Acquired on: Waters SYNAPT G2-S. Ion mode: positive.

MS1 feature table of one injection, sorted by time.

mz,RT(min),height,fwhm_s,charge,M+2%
885.007,1.31,2.2e3,10,-,-
1142.008,1.31,2.2e3,16,-,-
909.034,1.31,2.2e3,13,-,-
931.026,1.31,2.1e3,20,-,-
1186.983,1.31,1.8e3,6,-,-
977.024,1.31,1.8e3,8,-,-
1193.965,1.31,1.7e3,16,-,-
836.082,1.31,1.6e3,14,-,-
1122.021,1.31,1.5e3,7,-,-
895.010,1.31,1.5e3,10,-,-
1106.056,1.31,1.5e3,11,-,-
1120.041,1.31,1.4e3,10,-,-
713.976,1.32,6.4e3,13,-,-
867.031,1.32,5.5e3,14,1,104
893.048,1.32,4.1e3,18,1,81
964.959,1.32,2.4e3,16,-,-
671.990,1.32,2.2e3,14,-,-
1010.963,1.32,2.2e3,14,-,-
1080.025,1.32,1.9e3,8,-,-
1186.005,1.32,1.9e3,13,-,-
812.501,1.32,1.8e3,6,-,-
578.073,1.32,1.7e3,10,-,-
1153.002,1.32,1.7e3,8,-,-
960.959,1.32,1.6e3,10,-,-
1183.992,1.32,1.6e3,15,-,-
889.034,1.32,1.6e3,8,-,-
1144.020,1.32,1.5e3,18,-,-
755.108,1.32,1.5e3,13,-,-
903.016,1.32,1.5e3,11,-,-
1104.058,1.32,1.3e3,7,-,-
926.980,1.34,5.9e3,14,-,-
660.011,1.34,4.7e3,17,-,-
924.984,1.34,4.1e3,16,1,-
905.000,1.34,4.0e3,17,-,-
487.004,1.34,3.9e3,21,-,-
984.938,1.34,3.4e3,17,-,-
825.053,1.34,2.9e3,15,-,-
602.090,1.34,2.8e3,8,-,-
673.987,1.34,2.7e3,17,-,-
833.885,1.34,2.6e3,10,-,-
940.973,1.34,2.4e3,11,-,-
942.958,1.34,2.2e3,8,-,-
857.907,1.34,2.2e3,11,-,-
988.979,1.34,2.2e3,20,-,-
304.099,1.34,2.0e3,15,-,-
954.984,1.34,2.0e3,9,-,-
405.020,1.34,2.0e3,17,-,-
961.969,1.34,1.9e3,18,-,-
829.893,1.34,1.8e3,9,-,-
1044.888,1.34,1.5e3,9,-,-
1022.910,1.34,1.4e3,10,-,-
777.971,1.34,1.4e3,11,-,-
1114.025,1.34,1.1e3,10,-,-
562.922,1.36,5.2e3,12,-,-
773.931,1.36,5.1e3,12,-,-
586.948,1.36,4.9e3,12,-,-
717.969,1.36,4.9e3,13,-,-
279.103,1.36,4.9e3,9,-,-
403.023,1.36,4.8e3,18,-,-
530.985,1.36,4.7e3,14,-,-
799.951,1.36,4.2e3,13,-,-
718.017,1.36,3.8e3,15,-,-
775.928,1.36,3.7e3,12,-,-
986.938,1.36,3.7e3,11,-,-
588.946,1.36,3.6e3,12,-,-
625.083,1.36,3.5e3,20,-,-
903.001,1.36,3.4e3,17,1,-
233.999,1.36,3.4e3,12,-,-
952.999,1.36,3.1e3,12,-,-
614.035,1.36,3.1e3,17,-,-
620.878,1.36,3.1e3,7,-,-
895.028,1.36,2.8e3,14,-,-
564.919,1.36,2.7e3,11,-,-
646.903,1.36,2.4e3,12,-,-
849.039,1.36,2.3e3,17,-,-
720.014,1.36,2.1e3,18,-,-
801.995,1.36,2.1e3,17,-,-
544.964,1.36,2.1e3,17,-,-
659.026,1.36,2.0e3,11,-,-
636.033,1.36,2.0e3,18,-,-
291.958,1.36,2.0e3,9,-,-
576.078,1.36,1.9e3,10,-,-
966.985,1.36,1.8e3,12,-,-
994.959,1.36,1.8e3,10,-,-
983.948,1.36,1.7e3,15,-,-
460.982,1.36,1.7e3,12,-,-
1197.976,1.36,1.7e3,13,-,-
283.070,1.36,1.7e3,8,-,-
550.971,1.36,1.7e3,11,-,-
896.019,1.36,1.6e3,12,-,-
906.017,1.36,1.6e3,12,-,-
988.936,1.36,1.6e3,10,-,-
1002.927,1.36,1.5e3,7,-,-
885.032,1.36,1.5e3,11,-,-
922.983,1.36,1.5e3,10,-,-
1172.987,1.36,1.5e3,10,-,-
859.914,1.36,1.5e3,9,-,-
911.012,1.36,1.4e3,11,-,-
990.966,1.36,1.3e3,11,-,-
1133.998,1.36,1.2e3,14,-,-
1050.500,1.36,1.1e3,11,-,-
375.938,1.39,5.9e3,12,-,-
741.995,1.39,5.7e3,14,-,-
560.923,1.39,4.5e3,11,-,-
883.013,1.39,3.9e3,12,-,-
660.057,1.39,3.8e3,19,-,-
799.955,1.39,3.7e3,10,-,-
831.891,1.39,3.7e3,11,-,-
333.954,1.39,3.5e3,22,-,-
599.059,1.39,3.3e3,17,-,-
771.934,1.39,3.1e3,9,-,-
751.949,1.39,2.9e3,10,-,-
104.071,1.39,2.7e3,14,-,-
929.021,1.39,2.7e3,11,-,-
845.045,1.39,2.5e3,16,-,-
543.098,1.39,2.3e3,17,-,-
644.905,1.39,2.3e3,11,-,-
620.883,1.39,2.2e3,8,-,-
383.101,1.39,2.2e3,6,-,-
698.013,1.39,2.1e3,19,-,-
1164.016,1.39,2.0e3,15,-,-
1191.967,1.39,1.9e3,7,-,-
780.016,1.39,1.7e3,18,-,-
755.965,1.39,1.7e3,14,-,-
208.069,1.39,1.7e3,5,-,-
1020.916,1.39,1.7e3,14,-,-
397.921,1.39,1.7e3,10,-,-
859.048,1.39,1.6e3,16,-,-
618.885,1.39,1.6e3,8,-,-
520.937,1.39,1.6e3,10,-,-
1178.021,1.39,1.6e3,9,-,-
920.979,1.39,1.6e3,14,-,-
913.991,1.39,1.5e3,11,-,-
976.975,1.39,1.5e3,8,-,-
811.905,1.39,1.4e3,9,-,-
771.534,1.39,1.4e3,12,-,-
578.894,1.39,1.2e3,10,-,-
172.031,1.39,1.2e3,20,-,-
714.978,1.39,1.2e3,8,-,-
146.092,1.40,4.7e3,14,-,-
189.073,1.40,4.1e3,13,-,-
249.094,1.40,3.9e3,20,-,-
942.970,1.40,3.1e3,11,1,-
493.013,1.40,2.4e3,16,-,-
506.961,1.40,2.4e3,12,-,-
906.001,1.40,2.1e3,15,-,-
951.019,1.40,1.9e3,17,-,-
873.063,1.40,1.9e3,18,-,-
855.917,1.40,1.7e3,10,-,-
887.031,1.40,1.7e3,13,-,-
731.949,1.40,1.7e3,6,-,-
1000.924,1.40,1.6e3,8,-,-
1026.951,1.40,1.4e3,9,-,-
1151.985,1.40,1.3e3,11,-,-
875.018,1.40,1.3e3,11,-,-
801.948,1.40,1.2e3,9,-,-
171.063,1.42,4.7e3,8,-,-
377.935,1.42,2.2e3,10,-,-
813.117,1.42,2.1e3,10,-,-
433.896,1.42,2.0e3,10,-,-
802.006,1.42,1.8e3,12,-,-
809.906,1.42,1.8e3,10,-,-
1042.904,1.42,1.8e3,8,-,-
622.878,1.42,1.5e3,9,-,-
704.861,1.42,1.5e3,7,-,-
987.974,1.42,1.4e3,10,-,-
775.972,1.42,1.4e3,12,-,-
948.983,1.42,1.3e3,8,-,-
646.065,1.44,2.4e3,19,-,-
267.117,1.44,2.2e3,23,-,-
986.988,1.44,1.6e3,14,-,-
1177.989,1.44,1.6e3,16,-,-
889.849,1.44,1.6e3,4,-,-
1024.923,1.44,1.4e3,8,-,-
951.002,1.45,2.4e3,17,-,-
1022.923,1.45,1.9e3,12,-,-
1162.000,1.45,1.1e3,9,-,-
861.068,1.45,1.1e3,7,-,-
871.066,1.47,3.0e3,7,-,-
984.957,1.47,2.1e3,8,-,-
823.980,1.47,1.9e3,15,-,-
1022.067,1.47,1.8e3,5,-,-
304.101,1.47,1.7e3,7,-,-
752.111,1.47,1.5e3,5,-,-
741.004,1.47,1.5e3,9,-,-
946.991,1.47,1.4e3,12,-,-
133.073,1.47,1.4e3,8,-,-
827.045,1.47,1.3e3,6,-,-
789.075,1.47,1.2e3,6,-,-
928.009,1.47,1.2e3,12,-,-
766.020,1.49,2.5e3,23,-,-
933.054,1.49,2.2e3,7,-,-
791.113,1.49,2.0e3,16,-,-
907.037,1.49,1.7e3,6,-,-
977.037,1.49,1.6e3,9,-,-
814.106,1.49,1.2e3,4,-,-
744.039,1.51,5.4e3,7,-,-
339.047,1.51,5.1e3,6,-,-
459.920,1.51,4.5e3,15,-,-
612.969,1.51,4.3e3,18,-,-
